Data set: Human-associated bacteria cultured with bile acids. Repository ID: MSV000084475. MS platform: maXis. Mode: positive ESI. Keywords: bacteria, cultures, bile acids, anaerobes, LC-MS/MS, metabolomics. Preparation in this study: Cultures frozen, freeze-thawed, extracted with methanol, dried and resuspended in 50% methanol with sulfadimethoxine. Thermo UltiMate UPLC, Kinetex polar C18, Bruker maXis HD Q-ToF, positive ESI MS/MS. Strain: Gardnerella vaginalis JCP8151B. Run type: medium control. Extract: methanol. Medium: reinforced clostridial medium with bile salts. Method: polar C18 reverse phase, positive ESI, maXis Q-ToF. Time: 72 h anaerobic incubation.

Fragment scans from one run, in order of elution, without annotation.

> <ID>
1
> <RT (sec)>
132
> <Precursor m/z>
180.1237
Ion m/z      abundance
-------------------------
84.0619      100
85.0742      10
86.0773      29
90.9278      6
95.9573      8
97.9489      12
104.0259     6
106.0558     6
112.0536     7
113.0328     7
113.9447     18
118.9111     7
125.0569     6
130.9353     6
131.9546     6
133.0243     8
135.0375     7
137.0949     6
150.9036     6
154.9358     15
159.9557     6
161.0367     7
//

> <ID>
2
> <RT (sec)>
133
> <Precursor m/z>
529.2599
Ion m/z      abundance
-------------------------
84.0615      27
86.0421      32
102.0388     26
110.0515     18
127.0718     35
173.0503     17
183.0643     22
184.1090     15
187.0573     32
187.0944     100
188.0967     28
221.0934     15
226.1059     28
243.1050     15
244.1188     72
245.1207     21
253.1640     15
270.1726     20
331.1494     16
343.2248     13
369.1562     19
384.2307     13
//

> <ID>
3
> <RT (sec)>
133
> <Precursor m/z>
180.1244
Ion m/z      abundance
-------------------------
84.0238      6
84.0609      100
85.0638      11
86.0794      25
109.0536     6
112.0560     8
113.9459     13
123.0286     8
128.9233     9
129.0881     13
131.9586     6
132.0930     7
135.0730     7
136.0414     7
140.9452     6
141.0850     5
145.0230     7
147.0952     8
157.9620     8
158.9579     6
160.0358     11
178.0697     6
//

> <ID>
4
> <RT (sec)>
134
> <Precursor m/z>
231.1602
Ion m/z      abundance
-------------------------
79.0325      3
81.0401      2
84.0240      25
84.0622      14
86.0775      99
87.0798      7
98.0421      4
110.0530     7
110.0771     2
112.0676     3
116.0541     100
117.0568     5
120.0660     3
129.0860     3
132.0870     8
139.0860     2
152.0537     2
170.0499     3
175.0892     2
176.0652     3
183.0995     3
185.0155     2
//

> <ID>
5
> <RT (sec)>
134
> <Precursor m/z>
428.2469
Ion m/z      abundance
-------------------------
84.0229      3
84.0604      4
86.0776      12
114.0503     3
129.0864     5
130.0338     12
130.0879     1
143.0676     1
147.0619     60
155.0646     2
157.1210     13
164.0936     1
167.0817     2
200.0939     1
227.0928     13
239.1030     1
244.1200     100
245.1213     14
269.1199     2
279.1306     2
345.1384     2
357.2081     1
//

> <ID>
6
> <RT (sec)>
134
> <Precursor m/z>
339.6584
Ion m/z      abundance
-------------------------
84.0247      11
84.0614      13
86.0418      19
110.0543     100
111.0541     10
120.0645     58
130.0348     11
147.0623     22
155.0786     37
177.0906     32
227.0947     22
244.1167     37
244.1517     13
248.1039     14
249.0863     18
266.1171     66
267.1168     11
288.1024     33
305.1275     37
306.1353     11
323.1395     69
324.1393     10
//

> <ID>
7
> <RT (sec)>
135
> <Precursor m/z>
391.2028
Ion m/z      abundance
-------------------------
84.0251      12
84.0612      16
86.0415      8
86.0777      16
110.0526     8
112.0710     6
129.0866     8
136.0602     8
150.0781     9
164.0933     17
167.0667     11
189.0743     18
194.1044     8
212.1167     17
216.1125     7
229.1464     6
230.1290     100
231.1302     15
248.1383     10
307.1565     24
309.1720     27
355.1798     23
//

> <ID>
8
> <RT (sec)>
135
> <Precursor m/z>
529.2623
Ion m/z      abundance
-------------------------
86.0782      32
110.0549     49
127.0699     34
128.0771     18
129.0861     96
133.0465     19
140.0627     21
141.0478     27
141.0858     22
155.0684     68
157.1189     30
159.0612     22
187.0555     41
187.0965     100
203.0883     24
223.1418     20
226.1115     20
244.1193     65
260.0889     21
268.1225     19
304.1256     26
391.2057     20
//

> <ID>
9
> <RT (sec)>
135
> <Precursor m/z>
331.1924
Ion m/z      abundance
-------------------------
84.0286      25
84.0616      100
85.0644      23
86.0407      25
86.0774      93
87.0801      24
102.0373     40
110.0545     99
112.0676     27
115.0700     22
129.0874     75
132.0848     30
136.0573     31
143.0696     20
157.0842     21
179.1083     25
195.1127     27
199.1705     28
215.0921     24
217.1098     42
254.1050     20
290.1802     26
//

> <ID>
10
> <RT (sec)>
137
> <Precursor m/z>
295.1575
Ion m/z      abundance
-------------------------
84.0241      11
84.0621      36
86.0771      100
87.0831      8
93.0282      8
100.0030     5
100.0608     5
107.0319     5
110.0539     29
112.0702     6
116.0535     5
120.0629     18
128.0527     5
129.0854     21
130.0875     6
136.0474     43
138.0460     5
147.0289     7
165.0405     10
166.0460     5
182.0676     8
195.0785     5
//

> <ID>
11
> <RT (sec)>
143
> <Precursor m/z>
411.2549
Ion m/z      abundance
-------------------------
84.0245      5
84.0620      10
86.0780      14
110.0537     10
116.0542     29
120.0640     8
127.0711     3
129.0860     15
130.0347     4
136.0599     5
141.0873     3
147.0609     7
155.0690     3
169.1210     3
171.0633     3
171.1349     12
183.1366     4
187.0950     3
199.1333     3
213.1119     100
214.1158     14
244.1192     5
//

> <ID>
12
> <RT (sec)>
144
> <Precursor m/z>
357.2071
Ion m/z      abundance
-------------------------
84.0253      40
84.0615      42
86.0773      73
102.0374     21
110.0548     16
115.0705     27
116.0540     13
129.0862     100
130.0336     23
148.0459     38
181.1200     15
183.1370     13
187.0955     29
197.1160     17
198.1109     22
210.1501     12
226.1083     67
227.0948     16
229.1427     12
242.1426     12
339.1953     12
342.2441     13
//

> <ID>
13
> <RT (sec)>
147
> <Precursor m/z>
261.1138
Ion m/z      abundance
-------------------------
84.0615      11
86.0767      5
91.0353      10
96.0260      6
98.0422      20
103.0360     8
107.0320     83
108.0353     8
110.0539     3
113.0532     7
116.0545     31
119.0337     14
120.0641     83
121.0699     5
136.0602     100
137.0621     6
147.0299     11
153.0537     4
154.0594     33
155.0670     23
188.0562     4
261.1145     10
//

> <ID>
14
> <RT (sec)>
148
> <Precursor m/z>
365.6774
Ion m/z      abundance
-------------------------
84.0232      19
84.0610      24
86.0780      58
110.0543     53
120.0643     51
127.0727     17
129.0872     44
130.0707     21
136.0588     39
141.0867     15
143.1041     15
147.0976     28
157.0824     15
157.1178     19
167.0694     100
207.1048     21
212.0926     16
215.0932     18
217.1213     31
244.1556     94
245.1509     21
262.1155     14
//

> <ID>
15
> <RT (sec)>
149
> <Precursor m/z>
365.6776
Ion m/z      abundance
-------------------------
84.0244      23
84.0618      30
86.0769      100
104.0364     27
110.0533     65
112.0673     20
116.0543     18
120.0639     49
129.0868     70
130.0739     18
136.0609     66
141.0900     19
147.0993     30
155.0715     19
156.0611     19
167.0676     61
217.1186     33
221.1211     29
226.1439     26
235.1079     25
244.1573     86
364.1774     23
//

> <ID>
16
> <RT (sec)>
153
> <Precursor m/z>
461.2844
Ion m/z      abundance
-------------------------
83.0400      7
84.0614      10
86.0782      19
110.0546     100
111.0555     6
120.0644     13
136.0605     9
138.0517     9
178.1214     28
183.1369     17
201.1130     5
206.1199     13
211.1313     8
217.1227     5
221.1200     10
223.1445     77
224.1474     13
229.1456     9
251.1408     60
252.1437     10
269.1444     6
330.1870     6
//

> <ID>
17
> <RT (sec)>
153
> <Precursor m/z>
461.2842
Ion m/z      abundance
-------------------------
83.0399      4
84.0606      4
86.0774      20
104.0351     4
110.0543     100
111.0568     4
112.0693     5
120.0637     7
129.0863     6
136.0603     4
138.0506     5
157.0835     21
178.1205     29
183.1374     14
205.0889     6
206.1176     5
211.1340     6
223.1448     58
224.1486     9
229.1446     47
230.1468     8
251.1415     36
//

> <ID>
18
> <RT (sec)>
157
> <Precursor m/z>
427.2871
Ion m/z      abundance
-------------------------
84.0254      2
84.0603      4
86.0773      31
116.0540     3
120.0646     8
129.0859     4
136.0611     3
157.0825     2
169.1196     7
183.1370     7
185.1519     16
195.0752     3
197.1166     4
205.0893     2
211.1318     4
213.1497     2
215.1274     100
216.1316     11
217.1359     3
229.1437     15
283.1370     2
340.1511     3
//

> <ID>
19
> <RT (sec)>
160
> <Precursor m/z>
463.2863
Ion m/z      abundance
-------------------------
84.0613      19
86.0774      74
101.0527     14
102.0381     15
110.0536     23
118.0698     28
120.0646     15
129.0864     73
157.0816     17
183.1353     17
197.1192     13
198.1149     15
223.1435     19
226.1075     73
229.1448     100
231.1619     19
263.1272     19
339.1961     51
361.1842     11
440.2486     12
451.2183     12
453.2788     16
//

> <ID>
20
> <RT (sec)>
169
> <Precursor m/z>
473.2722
Ion m/z      abundance
-------------------------
86.0770      16
87.0820      3
120.0646     16
121.0679     5
132.0886     5
136.0596     4
171.0617     4
183.1036     3
183.1341     13
185.0854     2
200.1296     3
201.1139     3
215.1267     3
217.1229     40
218.1264     8
229.1444     100
230.1466     12
231.1529     4
245.1183     8
263.1322     6
344.1755     2
376.2184     4
//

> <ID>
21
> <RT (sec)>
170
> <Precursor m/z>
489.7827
Ion m/z      abundance
-------------------------
86.0769      20
120.0619     6
173.1147     38
198.1126     9
201.1116     6
226.1082     47
227.1118     6
229.1439     100
230.1468     11
243.1022     7
243.1261     9
312.1588     6
326.2005     63
327.2041     18
340.1552     65
341.1573     11
425.2437     14
426.2482     6
437.2080     6
438.2183     7
453.2461     24
454.2442     6
//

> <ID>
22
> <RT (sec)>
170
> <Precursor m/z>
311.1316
Ion m/z      abundance
-------------------------
85.0828      5
91.0353      21
93.0554      5
103.0358     8
105.0521     13
107.0313     44
108.0408     8
114.0242     27
120.0645     100
121.0681     14
135.0757     4
136.0600     63
137.0662     13
147.0530     9
148.0536     6
167.0654     6
205.0852     18
216.0298     6
221.0771     6
238.1155     25
239.1132     6
245.1190     6
//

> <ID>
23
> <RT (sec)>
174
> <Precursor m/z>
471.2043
Ion m/z      abundance
-------------------------
84.0245      22
86.0767      30
110.0553     19
116.0540     45
120.0637     51
121.0693     12
125.0545     10
129.0518     31
157.0836     31
162.0812     10
169.0829     17
171.0630     15
185.0790     22
189.0755     44
212.0929     22
217.0694     32
217.1242     20
229.1445     100
230.1526     16
245.1178     16
382.1324     15
440.2481     12
//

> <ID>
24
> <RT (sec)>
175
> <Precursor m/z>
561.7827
Ion m/z      abundance
-------------------------
116.0510     4
120.0645     6
136.0607     100
137.0647     15
171.1369     5
217.1225     58
218.1255     8
230.1039     15
233.1189     4
235.1338     75
236.1353     13
245.1205     16
246.1180     4
261.1131     4
263.1283     30
360.1835     5
361.1904     5
430.7125     21
431.2130     12
502.2573     5
512.2498     4
519.2518     7
//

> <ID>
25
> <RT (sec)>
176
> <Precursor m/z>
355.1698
Ion m/z      abundance
-------------------------
84.0265      19
149.0911     15
171.1351     63
177.0867     21
195.1064     15
241.0799     14
256.1121     22
297.1315     48
300.1010     17
305.1484     25
311.1269     29
318.0999     23
320.1360     43
325.1276     18
346.6704     100
347.1630     27
347.6760     22
//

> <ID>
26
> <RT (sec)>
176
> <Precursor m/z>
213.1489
Ion m/z      abundance
-------------------------
83.0674      7
84.0619      39
84.9395      7
86.0771      43
98.0468      8
100.0541     6
109.0505     8
112.0609     7
114.0216     7
114.0743     35
124.0847     6
126.0791     6
127.0336     6
139.0248     6
140.1272     100
166.0853     11
168.1255     9
170.0959     7
186.1520     10
195.0232     11
209.0431     6
213.1501     17
//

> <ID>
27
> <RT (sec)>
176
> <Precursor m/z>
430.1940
Ion m/z      abundance
-------------------------
86.0790      18
116.0529     7
157.1196     7
200.0467     6
270.1257     10
287.1486     10
295.6799     7
296.1574     16
310.1534     29
330.1317     8
342.1268     6
342.6642     6
343.1641     8
358.1504     7
371.1674     7
372.1610     6
380.6590     100
381.1587     63
381.6570     7
383.1917     6
407.6889     6
430.1931     35
//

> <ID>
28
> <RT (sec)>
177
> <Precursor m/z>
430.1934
Ion m/z      abundance
-------------------------
84.0234      11
86.0773      13
159.0766     8
188.0568     7
199.1700     8
261.1171     11
287.1444     16
296.1579     11
310.1498     28
316.1362     31
330.1399     7
371.6529     14
380.1693     10
380.6580     100
381.1593     27
381.6600     29
382.1662     8
382.6610     14
407.1855     8
407.6909     11
423.1905     8
430.1935     63
//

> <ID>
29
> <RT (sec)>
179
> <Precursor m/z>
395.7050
Ion m/z      abundance
-------------------------
84.0608      34
86.0782      31
120.0644     59
121.0697     27
132.0866     33
136.0607     68
137.0695     22
155.0667     51
183.1362     17
209.0880     22
217.1194     49
229.1451     100
230.1507     17
233.1160     31
245.1180     62
246.1205     22
257.1117     17
261.1163     81
262.1609     20
290.1401     17
302.1451     27
319.1356     29
//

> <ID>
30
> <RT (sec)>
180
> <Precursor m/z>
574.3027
Ion m/z      abundance
-------------------------
84.0633      14
86.0780      34
116.0536     75
120.0643     21
183.1344     18
187.0950     100
188.0965     15
198.1151     12
201.1066     19
211.1317     17
215.0927     14
245.1196     24
306.1781     14
316.1806     17
326.2050     14
328.2067     15
341.1756     15
364.2163     12
460.1950     14
479.2480     13
516.2052     14
572.7781     16
//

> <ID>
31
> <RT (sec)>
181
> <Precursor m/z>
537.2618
Ion m/z      abundance
-------------------------
86.0766      71
116.0535     51
120.0659     43
129.0857     78
162.0791     48
198.0968     54
215.1244     77
216.1088     40
217.1237     43
225.1114     51
226.1440     60
229.1447     63
262.0967     61
263.1241     38
280.1115     35
308.1904     36
313.1524     100
390.6599     35
395.4879     48
445.7090     49
532.7581     43
535.2679     62
//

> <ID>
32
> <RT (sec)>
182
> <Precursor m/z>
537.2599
Ion m/z      abundance
-------------------------
86.0779      70
116.0535     39
120.0620     41
147.0620     32
166.0696     39
169.1205     52
175.1053     40
212.0967     33
216.1155     50
229.1442     89
244.1246     40
263.1246     40
313.1472     100
317.0915     37
327.1357     36
341.1370     46
361.1785     54
362.1773     36
383.2260     34
391.1642     35
406.1711     35
495.2396     81
//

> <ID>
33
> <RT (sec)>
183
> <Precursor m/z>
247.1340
Ion m/z      abundance
-------------------------
85.0183      12
91.0351      26
104.0395     7
105.0529     8
110.0438     8
113.0161     22
118.0454     8
120.0644     100
121.0678     17
129.0493     6
140.1303     6
144.0546     6
146.0354     8
152.0148     6
154.0562     7
162.9576     6
166.0435     6
174.1150     54
197.1198     16
202.1146     6
203.0141     7
203.1107     12
//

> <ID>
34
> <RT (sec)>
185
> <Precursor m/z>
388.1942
Ion m/z      abundance
-------------------------
84.0254      19
120.0644     23
171.1352     100
177.0852     28
197.1165     19
272.1082     19
297.1341     34
311.1301     36
320.1372     45
329.1451     16
346.6672     18
347.1684     15
359.6673     15
360.6629     20
361.6588     30
362.1564     28
368.1465     18
368.6683     38
369.1725     39
369.6743     29
370.1725     15
386.1609     14
//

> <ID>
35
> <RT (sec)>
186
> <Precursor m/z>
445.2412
Ion m/z      abundance
-------------------------
86.0784      7
120.0642     8
127.0696     7
136.0602     100
137.0648     9
155.0673     20
183.1369     7
217.1233     50
229.1447     76
230.1487     12
235.1343     52
245.1193     36
246.1242     7
261.1181     6
263.1277     10
286.1693     30
287.1684     6
302.1437     8
383.2253     42
384.2267     7
399.1987     32
400.2026     9
//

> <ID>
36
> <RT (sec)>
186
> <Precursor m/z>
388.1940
Ion m/z      abundance
-------------------------
86.0766      54
120.0644     63
166.0721     24
171.1363     100
225.1161     22
297.1337     53
298.1481     25
318.1084     32
320.1383     30
330.0681     24
332.1651     23
342.1794     32
347.0980     28
360.1538     28
361.6646     28
362.6538     25
364.1943     21
368.1662     23
368.6646     93
369.1675     90
369.6667     46
384.6579     60
//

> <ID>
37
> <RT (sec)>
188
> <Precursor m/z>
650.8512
Ion m/z      abundance
-------------------------
86.0784      8
120.0646     7
136.0618     5
155.0671     12
173.1163     22
183.1350     7
201.1120     35
213.0749     9
217.1226     6
229.1497     6
230.1022     100
231.1077     13
235.1288     5
244.1201     13
245.1202     6
263.1304     5
300.1844     30
337.2165     31
365.2133     17
594.3210     15
595.3257     6
609.3393     14
//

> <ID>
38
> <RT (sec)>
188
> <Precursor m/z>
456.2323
Ion m/z      abundance
-------------------------
86.0784      5
102.0380     4
110.0525     4
120.0662     13
136.0605     100
137.0634     8
155.0717     9
183.1373     4
195.0596     4
217.1148     4
219.1343     7
229.1498     5
230.1502     4
235.1320     25
263.1300     7
292.1193     5
325.1649     16
347.6797     3
353.6674     3
383.2258     8
405.2048     9
439.1964     8
//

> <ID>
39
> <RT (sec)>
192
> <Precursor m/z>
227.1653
Ion m/z      abundance
-------------------------
84.0641      7
86.0772      100
87.0807      14
91.0391      6
96.0256      4
97.0470      6
98.0789      14
114.0385     6
114.0746     37
115.0780     5
121.0707     6
126.0739     7
129.9810     5
136.9066     5
136.9369     4
154.1452     48
155.1491     6
181.0782     4
182.1444     8
182.9251     4
199.1653     10
227.1682     14
//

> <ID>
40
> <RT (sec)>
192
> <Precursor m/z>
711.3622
Ion m/z      abundance
-------------------------
86.0786      25
110.0531     21
120.0631     26
129.0446     15
129.0876     23
136.0623     15
226.1080     28
230.1044     13
235.1318     17
270.1607     15
323.1635     28
331.1535     18
428.2119     100
556.2720     13
594.7777     17
673.3355     16
679.2755     14
681.9240     14
692.3784     13
704.6646     16
707.6638     13
708.4504     16
//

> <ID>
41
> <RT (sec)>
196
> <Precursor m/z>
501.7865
Ion m/z      abundance
-------------------------
86.0779      30
120.0608     8
127.0694     17
136.0594     28
137.0593     7
155.0672     24
183.1341     8
185.1512     29
213.1511     23
217.1193     21
218.1298     7
227.0941     8
229.1456     100
230.1478     12
233.1165     14
261.1100     11
285.1632     8
286.1694     19
302.1443     8
310.2068     10
383.2248     24
408.1863     11
//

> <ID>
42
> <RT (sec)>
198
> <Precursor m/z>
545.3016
Ion m/z      abundance
-------------------------
86.0781      27
116.0555     27
136.0598     29
156.0727     12
173.1182     65
201.1116     74
217.1211     16
229.1452     100
235.1375     12
246.1149     16
261.1176     22
286.1713     19
298.1695     14
300.1854     72
316.1922     12
383.2255     65
384.2252     13
399.2000     16
400.2025     12
401.1605     15
453.2263     12
488.5382     12
//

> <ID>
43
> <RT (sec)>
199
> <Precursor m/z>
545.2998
Ion m/z      abundance
-------------------------
86.0767      26
110.0525     17
116.0563     51
120.0609     35
136.0601     19
137.0602     17
155.0734     16
173.1154     94
201.1118     100
217.1207     29
229.1420     78
233.1163     17
245.1190     33
246.1234     25
261.1163     14
263.1238     22
286.1684     24
300.1830     26
342.1816     15
360.1808     22
383.2216     34
530.2889     14
//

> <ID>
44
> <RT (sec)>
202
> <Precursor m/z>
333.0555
Ion m/z      abundance
-------------------------
84.9411      9
110.0582     8
130.0490     100
135.0767     9
154.9245     15
188.0583     15
188.9086     9
201.1148     8
207.1019     8
212.1182     10
228.0896     8
233.1222     9
234.0817     12
235.0019     8
246.1114     9
250.9214     8
259.0923     8
274.8713     9
276.1149     12
278.1187     10
331.1647     8
333.0548     29
//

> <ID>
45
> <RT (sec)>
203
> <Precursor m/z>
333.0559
Ion m/z      abundance
-------------------------
107.0672     8
116.0549     6
120.0659     6
127.0322     8
130.0519     22
131.0507     13
170.9020     6
194.1215     6
197.9975     7
201.0827     10
221.0474     7
222.0444     6
260.9624     6
264.0807     6
271.0266     7
286.0320     8
292.1304     6
311.0705     5
317.1255     7
326.1378     6
331.1940     6
333.0551     100
//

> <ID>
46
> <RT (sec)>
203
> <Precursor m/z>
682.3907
Ion m/z      abundance
-------------------------
110.0526     19
129.0871     18
150.0513     15
171.0616     20
226.1071     22
263.1317     33
264.1365     21
268.1235     16
286.1376     15
327.1712     26
340.1500     23
360.1838     100
453.2464     23
504.2247     26
528.1252     15
550.2914     19
585.0961     15
635.3603     19
647.3150     17
653.3929     23
654.3698     20
680.7875     16
//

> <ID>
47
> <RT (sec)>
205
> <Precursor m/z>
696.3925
Ion m/z      abundance
-------------------------
86.0774      18
120.0635     17
141.0862     7
155.1040     11
169.1201     6
183.1009     9
197.1205     11
200.1277     45
228.1251     13
245.1039     100
246.1085     10
308.1895     10
314.1826     7
342.1752     17
427.2640     15
455.2628     29
456.2649     10
467.2699     9
472.2876     10
555.3297     7
583.3231     30
584.3287     17
//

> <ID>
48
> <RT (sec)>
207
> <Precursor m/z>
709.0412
Ion m/z      abundance
-------------------------
86.0764      30
88.0190      10
136.0598     11
143.0662     10
155.1062     12
183.1006     15
183.1395     11
200.1275     100
211.1362     14
228.1223     34
230.1053     16
268.1207     10
376.6831     8
483.2192     8
582.9745     12
609.3307     11
632.9979     43
633.3279     16
633.6669     30
633.9839     17
635.0051     10
638.3254     13
//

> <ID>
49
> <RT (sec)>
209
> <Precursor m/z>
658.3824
Ion m/z      abundance
-------------------------
129.0874     25
136.0581     29
148.0645     16
169.1195     19
183.1361     23
195.1021     25
201.1126     22
211.1277     20
227.0990     20
245.1029     100
318.0605     22
342.1736     29
344.1708     21
362.9418     17
411.2491     18
470.2396     19
472.2914     33
474.7804     19
486.2601     16
504.1218     17
583.3155     24
585.3387     20
//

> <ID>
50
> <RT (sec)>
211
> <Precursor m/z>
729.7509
Ion m/z      abundance
-------------------------
86.0781      28
101.0530     18
110.0532     17
120.0637     33
135.0161     15
155.1051     19
171.0621     20
200.1309     34
211.1317     19
227.0927     43
228.1210     15
309.1943     17
342.1715     27
344.1743     100
345.1837     39
442.2471     15
481.2494     14
508.2717     24
583.1151     18
583.3264     41
654.0526     14
727.4695     19
//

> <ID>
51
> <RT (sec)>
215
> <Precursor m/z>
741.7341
Ion m/z      abundance
-------------------------
86.0763      31
120.0642     22
155.1058     34
183.1383     13
200.1274     100
201.1293     19
229.1115     12
242.1378     13
268.1299     14
296.1884     18
303.1678     16
325.1856     14
326.1606     13
533.7329     12
566.9606     13
615.3114     12
633.3129     14
633.6727     16
666.0141     35
666.3600     53
666.6837     28
667.0302     20
//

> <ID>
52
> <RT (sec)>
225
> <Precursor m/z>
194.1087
Ion m/z      abundance
-------------------------
81.0492      7
84.9403      7
91.0350      8
98.9661      7
99.9652      5
106.0528     7
107.0322     100
108.0321     7
109.0430     6
124.9727     6
135.0282     100
135.9899     5
136.0327     12
136.9167     7
137.0331     6
146.0079     5
148.8851     5
150.0012     5
151.9223     5
172.9407     5
181.9681     7
192.0889     8
//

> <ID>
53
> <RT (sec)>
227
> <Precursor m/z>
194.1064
Ion m/z      abundance
-------------------------
76.9066      5
84.9393      5
97.9717      6
100.9794     10
107.0306     61
116.9636     7
124.9728     6
128.9497     8
135.0298     100
136.0337     23
148.9266     4
150.8796     9
154.9809     6
169.0658     11
189.0332     9
//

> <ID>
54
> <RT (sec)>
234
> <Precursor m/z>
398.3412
Ion m/z      abundance
-------------------------
98.9745      12
107.0293     10
129.0919     11
139.0360     9
168.1086     10
182.9369     10
188.9159     9
189.0746     10
194.9241     9
196.9932     8
224.9262     9
234.8716     12
250.8796     12
278.7966     9
284.0123     9
290.0850     9
321.1211     10
322.1538     12
330.0868     8
390.4024     12
393.0972     10
398.3392     100
//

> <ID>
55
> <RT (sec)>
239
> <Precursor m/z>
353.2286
Ion m/z      abundance
-------------------------
110.0526     11
129.0238     8
131.0715     8
217.1353     7
230.8925     7
233.1828     100
233.9279     9
234.1841     16
238.9908     8
245.1496     7
250.0905     8
266.9326     7
271.0486     9
276.8640     8
289.0971     8
289.2071     10
297.9763     9
308.9300     9
309.8680     9
310.9155     11
327.0379     8
351.1739     9
//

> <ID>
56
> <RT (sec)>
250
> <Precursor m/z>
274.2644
Ion m/z      abundance
-------------------------
84.0571      6
84.9394      10
88.0548      17
95.0674      7
102.9584     7
106.0690     32
120.0619     5
158.9463     7
176.9217     6
186.9060     6
204.9908     6
210.9433     7
213.0296     6
220.8896     6
226.9271     6
230.2360     5
234.8971     6
234.9420     5
240.0923     6
247.0445     6
270.9897     6
274.2644     100
//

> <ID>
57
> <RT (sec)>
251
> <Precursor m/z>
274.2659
Ion m/z      abundance
-------------------------
84.9444      1
85.0818      2
88.0569      16
89.0597      1
102.0712     6
104.0556     1
106.0682     11
129.0545     1
133.0838     1
144.8930     1
186.0866     1
211.0202     1
212.2287     2
230.2394     3
234.9440     1
248.8553     1
248.9716     1
256.2544     16
257.2584     3
258.2647     1
272.2511     1
274.2650     100
//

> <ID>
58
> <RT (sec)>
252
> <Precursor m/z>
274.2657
Ion m/z      abundance
-------------------------
84.9400      1
85.0809      2
88.0576      18
102.0742     4
106.0684     15
107.0727     1
212.2284     1
213.2279     1
230.2367     3
256.2539     18
257.2549     2
274.2657     100
//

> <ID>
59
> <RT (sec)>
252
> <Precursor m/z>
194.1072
Ion m/z      abundance
-------------------------
84.0578      6
84.9432      6
86.9553      5
103.0367     7
107.0315     55
113.9429     3
125.0456     5
135.0290     100
136.0351     16
147.1036     8
178.9207     5
194.1070     15
//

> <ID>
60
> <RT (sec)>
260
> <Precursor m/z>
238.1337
Ion m/z      abundance
-------------------------
84.9394      9
91.0366      8
92.0293      5
109.0464     6
121.0738     4
135.0831     5
136.0951     27
136.9041     5
137.0822     5
144.9560     4
148.0609     19
149.0312     6
166.8922     6
178.1123     100
179.1088     5
195.9539     5
212.0273     6
230.9460     5
235.9324     5
//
